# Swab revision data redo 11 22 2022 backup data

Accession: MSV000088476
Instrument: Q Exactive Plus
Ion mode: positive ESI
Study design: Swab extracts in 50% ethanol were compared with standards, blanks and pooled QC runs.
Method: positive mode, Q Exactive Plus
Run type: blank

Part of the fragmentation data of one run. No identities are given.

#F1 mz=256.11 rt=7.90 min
mz:
88.076 57.071 256.109 200.079 91.055 102.091 83.057 211.144 89.060 62.061 162.099
I:
10000 7883 6953 4447 4323 3280 3226 3154 3144 3130 3045

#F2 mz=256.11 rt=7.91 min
mz:
256.110 137.024 88.076 200.079 228.073 81.070 211.143 111.873 57.070
I:
10000 7532 7371 7296 7204 6941 4992 4382 4374

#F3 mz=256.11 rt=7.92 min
mz:
256.109 57.071 200.079 91.054 110.060 238.179 125.032 91.984 182.092
I:
10000 7136 6953 5432 4642 4459 4315 4016 4008

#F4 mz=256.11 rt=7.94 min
mz:
211.144 200.079 89.060 138.027 88.076 81.948 160.005 159.815 91.055
I:
10000 9610 8446 7725 7669 6742 6607 6471 5822

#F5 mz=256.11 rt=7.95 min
mz:
256.110 200.078 57.071 127.050 238.054 175.810 196.111 88.077
I:
10000 7681 6106 5439 5121 4308 4024 3602

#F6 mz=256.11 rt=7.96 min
mz:
57.071 149.012 131.002 215.136 200.079 95.086 81.070 228.075 56.966 190.001 256.109 191.034 164.873 232.050 69.070 61.040 136.135 67.055
I:
10000 7066 6980 6922 6323 6251 6040 5774 5491 5221 4910 4766 4325 4154 3983 3821 3760 3112

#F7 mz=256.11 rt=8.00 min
mz:
256.108 215.136 190.001 57.071 131.002 200.079 137.023 149.013 67.055 97.102 196.127 71.086 238.835 52.902 111.043
I:
10000 9210 8879 8654 8333 8282 7207 7110 6748 5469 5459 4855 4546 4343 4103

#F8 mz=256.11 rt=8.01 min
mz:
256.109 57.071 200.079 215.135 131.002 211.143 228.073 196.168 191.034 182.068 85.979 91.055 190.001 93.918 252.795 173.785
I:
10000 8128 7291 5689 4539 3561 3472 3470 3299 3240 3005 3005 2961 2844 2838 2804

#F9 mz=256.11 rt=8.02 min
mz:
256.109 200.079 202.097 57.071 149.013 228.073 84.956 226.098 150.948 249.971 66.961
I:
10000 6756 4124 3958 3371 3300 3273 3189 3050 2933 2803

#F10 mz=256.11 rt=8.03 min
mz:
256.110 200.079 137.023 57.071 84.081 192.102 66.951
I:
10000 6747 5410 5120 4880 3266 2962

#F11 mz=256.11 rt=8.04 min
mz:
256.110 84.081 211.144 200.079 228.075 182.068 121.100 58.066 57.070 114.882 184.006 53.909
I:
10000 7253 6825 6139 4563 4557 4375 4352 4072 4035 3806 3678

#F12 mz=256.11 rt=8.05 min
mz:
256.109 200.078 57.071 182.069 137.022 67.055 228.072 119.086
I:
10000 6547 4266 4195 3844 3672 3441 2854

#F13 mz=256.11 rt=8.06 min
mz:
256.109 200.078 138.027 69.070
I:
10000 7956 5253 4346

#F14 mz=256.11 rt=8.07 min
mz:
256.108 182.068 200.078 57.071 86.096 91.054 202.097 120.052 112.076 67.055 79.869 66.885
I:
10000 5268 4708 4549 4486 4481 4410 4152 3930 3884 3684 3587

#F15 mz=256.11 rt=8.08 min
mz:
256.110 211.144 200.079 95.086 85.918 185.775
I:
10000 6000 5668 3616 3271 2991

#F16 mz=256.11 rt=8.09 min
mz:
256.110 98.060 235.167 69.070 181.785 95.034 57.071 73.002
I:
10000 5989 5403 5290 5183 4854 4549 4425

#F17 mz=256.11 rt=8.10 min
mz:
256.109 88.076 67.055 91.055 249.295 66.016
I:
10000 8874 8478 7407 6403 4936

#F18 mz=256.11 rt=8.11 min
mz:
200.079 256.109 67.055 83.086 57.071 95.086 85.949
I:
10000 8486 5722 4935 4536 4282 3877

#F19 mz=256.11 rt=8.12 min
mz:
256.110 200.079 137.023 100.076 72.081 242.859 52.983
I:
10000 9581 5378 5087 3857 3799 3464

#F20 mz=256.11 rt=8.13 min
mz:
256.112 160.184 200.079 98.061 57.071 79.100 135.911 76.938
I:
10000 4679 4320 4096 3915 3735 3625 3100

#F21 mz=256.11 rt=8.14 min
mz:
200.079 256.111 238.059 211.144 68.095 172.083 128.114 97.065 187.787 120.022 92.109
I:
10000 7055 5620 5336 4796 4709 4478 4335 4248 4211 4010

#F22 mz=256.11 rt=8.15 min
mz:
200.079 256.111 67.055 228.071 116.107 69.070 138.027 55.055
I:
10000 9335 5236 4579 4450 4335 4333 3902

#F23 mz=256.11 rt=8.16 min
mz:
256.110 200.078 211.145 88.076 72.045 67.992 57.071 127.089 183.107
I:
10000 9051 4864 3927 3318 3165 3023 2899 2883

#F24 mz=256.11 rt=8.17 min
mz:
200.079 256.110 93.071 238.057 86.061 70.066 107.086
I:
10000 7609 6653 5747 5515 5418 4452

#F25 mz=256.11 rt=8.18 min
mz:
256.109 238.142 69.070 174.056 189.905 91.054 98.061 81.071 82.030 200.079
I:
10000 7012 6485 6201 5574 5231 5169 4876 4825 4811

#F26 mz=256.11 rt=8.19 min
mz:
200.079 256.110 91.054 211.145 215.080 238.120 238.143 182.083 228.074 78.077 191.801
I:
10000 9956 5908 4901 4854 4849 4603 4230 4166 3773 3764

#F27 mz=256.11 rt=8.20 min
mz:
256.109 57.071 200.079 138.026 69.070 98.060 70.066 89.060 81.071 239.150
I:
10000 7295 6961 6384 5744 5628 5407 5249 4887 4757

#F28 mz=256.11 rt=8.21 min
mz:
200.078 256.110 238.085 211.145 138.026 177.010 84.880 192.960 62.902 62.051
I:
10000 9917 4995 4774 4740 4556 4083 4032 3850 3697

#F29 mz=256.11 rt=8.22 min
mz:
211.145 200.079 256.108 91.054 137.023 57.071 228.075
I:
10000 8171 7874 6479 5983 5936 5908

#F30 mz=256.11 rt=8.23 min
mz:
256.110 200.079 138.027 57.071 100.076
I:
10000 8926 4124 3469 3156

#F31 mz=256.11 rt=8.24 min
mz:
256.109 200.079 107.130 159.142 228.074 189.024 80.050
I:
10000 9213 6102 5812 5791 5691 5358

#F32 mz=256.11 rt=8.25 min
mz:
256.110 200.080 91.055 246.085 138.027 72.045 69.071
I:
10000 6477 3463 3048 2915 2870 2838

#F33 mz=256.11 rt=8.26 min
mz:
228.072 256.110 148.913 95.086 55.055 238.144 109.101 217.005 119.902 238.877
I:
10000 9070 7541 6828 6429 5883 5635 5422 5287 5139

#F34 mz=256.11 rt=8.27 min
mz:
200.079 57.071 72.082 219.247 228.075 130.126 145.103 78.954
I:
10000 6382 4960 4869 4753 4732 4717 3937

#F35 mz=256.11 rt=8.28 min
mz:
200.079 98.060 256.110 121.065 84.045 86.097 57.071 85.931 64.935 115.864
I:
10000 7940 5773 5485 5445 5420 5247 4790 4775 4593

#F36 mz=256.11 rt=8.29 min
mz:
200.079 256.111 159.843 247.782 141.865 91.054 59.052
I:
10000 9544 6833 5743 5448 5182 4576

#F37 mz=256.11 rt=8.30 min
mz:
256.110 200.079 129.093 55.018 114.091 71.050
I:
10000 8613 3841 3671 3352 3251

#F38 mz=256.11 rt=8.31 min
mz:
256.109 200.081 211.088 224.028 85.933
I:
10000 7109 4579 3955 3518

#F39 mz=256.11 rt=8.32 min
mz:
256.110 200.078 211.144 238.778 85.878
I:
10000 5768 4117 3928 3188

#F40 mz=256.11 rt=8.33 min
mz:
200.078 256.111 239.149 134.132 98.060 64.889
I:
10000 7766 6585 5660 5355 4014

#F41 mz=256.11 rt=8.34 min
mz:
256.108 200.078 228.073 138.027 57.071 218.253 182.068 55.055 225.931 89.060 199.162
I:
10000 4337 4271 3450 3409 3317 3219 3167 3135 2979 2920

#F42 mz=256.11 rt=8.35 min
mz:
200.079 256.110 81.070 67.055 55.055 57.071 95.086 228.074 138.027
I:
10000 7457 5613 5490 5277 4995 4634 4114 3624

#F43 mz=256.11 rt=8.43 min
mz:
256.108 95.086 81.070 200.079 182.068 69.071 138.026 115.862 88.076 84.045
I:
10000 8132 7818 6847 4229 4081 3562 3541 2795 2785

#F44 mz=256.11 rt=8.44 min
mz:
69.070 95.086 200.079 256.109 67.055 81.070 55.055 121.102 83.086 154.074 211.144
I:
10000 9664 7905 6996 6879 4625 3795 3784 3547 3399 3278

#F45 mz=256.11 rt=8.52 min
mz:
69.071 95.086 81.070 256.109 67.055 200.079 83.086 139.075 197.843 86.972
I:
10000 8750 8003 7456 6616 6543 4761 3621 3591 3179

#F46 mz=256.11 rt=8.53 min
mz:
256.109 95.086 200.079 81.070 67.055 69.071 77.073 98.061 100.132 80.114 64.976
I:
10000 6135 6019 5730 5251 4035 3027 2921 2581 2459 2334

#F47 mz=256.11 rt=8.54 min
mz:
256.108 200.078 95.086 69.071 81.070 211.146 177.161 228.073 238.057 221.774
I:
10000 6655 6142 4619 3901 3339 3275 3240 3056 2718

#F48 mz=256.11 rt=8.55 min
mz:
95.086 256.107 200.079 89.061 91.055 69.070 97.102 109.101 79.055
I:
10000 7600 7426 7044 6770 6374 6241 6000 5763

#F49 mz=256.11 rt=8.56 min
mz:
256.110 200.079 138.026 204.016 95.086 84.045 63.899 246.173 69.070 67.055 74.936
I:
10000 9088 4583 4099 4025 3823 3675 3576 3524 3404 3167

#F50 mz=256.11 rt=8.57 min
mz:
67.055 200.080 81.070 138.027 121.075 79.055
I:
10000 9106 7127 6414 5882 5496

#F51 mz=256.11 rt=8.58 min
mz:
256.110 200.079 211.144 85.953 84.081 62.060
I:
10000 7526 5563 3836 3735 2951
